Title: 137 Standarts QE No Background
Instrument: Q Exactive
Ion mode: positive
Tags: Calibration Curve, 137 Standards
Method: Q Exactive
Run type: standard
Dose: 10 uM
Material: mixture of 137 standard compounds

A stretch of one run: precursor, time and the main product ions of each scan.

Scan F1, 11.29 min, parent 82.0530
S, above 25% of base peak: m/z 81.045 82.049 82.053 82.066

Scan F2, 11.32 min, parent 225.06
S, above 25% of base peak: m/z 159.006 159.981 161.022 173.993 175.002 183.030 184.038
M, 5-25%: m/z 115.964 116.972 133.974 143.011 160.014 171.018 179.092 182.022 225.064
W, below 5%: m/z 105.033 118.967 136.087 137.082 140.996 141.970 156.991 157.027 165.077 172.985 175.037 193.012

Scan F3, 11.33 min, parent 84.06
S, above 25% of base peak: m/z 84.045 84.056 84.064
M, 5-25%: m/z 84.081
W, below 5%: m/z 83.061

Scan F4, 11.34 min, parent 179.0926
S, above 25% of base peak: m/z 137.082
M, 5-25%: m/z 95.061 179.093
W, below 5%: m/z 110.071 120.056 161.083

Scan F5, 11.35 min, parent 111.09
S, above 25% of base peak: m/z 88.005 111.092
M, 5-25%: m/z 97.010
W, below 5%: m/z 78.999 94.066

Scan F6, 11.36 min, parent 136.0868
S, above 25% of base peak: m/z 95.061 109.076 136.087
M, 5-25%: m/z 96.069
W, below 5%: m/z 76.934 83.061 91.055 93.071 107.061 117.960 119.060 123.865

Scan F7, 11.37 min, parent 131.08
S, above 25% of base peak: m/z 88.005 97.010
M, 5-25%: m/z 78.999 85.077 89.941 115.964 116.972
W, below 5%: m/z 98.048 107.951

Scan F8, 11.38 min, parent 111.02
S, above 25% of base peak: m/z 88.005 97.010
W, below 5%: m/z 78.999 94.066

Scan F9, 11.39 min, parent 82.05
S, above 25% of base peak: m/z 81.045 82.049 82.053 82.066
W, below 5%: m/z 81.938

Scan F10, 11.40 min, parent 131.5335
S, above 25% of base peak: m/z 88.005 97.010
M, 5-25%: m/z 78.999 115.964
W, below 5%: m/z 85.077 100.014 116.972 121.966

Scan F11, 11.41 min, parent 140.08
S, above 25% of base peak: m/z 98.072 116.972
M, 5-25%: m/z 98.962 99.056 122.071 140.082
W, below 5%: m/z 123.055

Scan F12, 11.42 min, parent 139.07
S, above 25% of base peak: m/z 115.964 116.972
M, 5-25%: m/z 98.048 98.962 121.029
W, below 5%: m/z 83.050 93.070 97.064 97.076 97.954 98.072 121.101 122.071 126.967
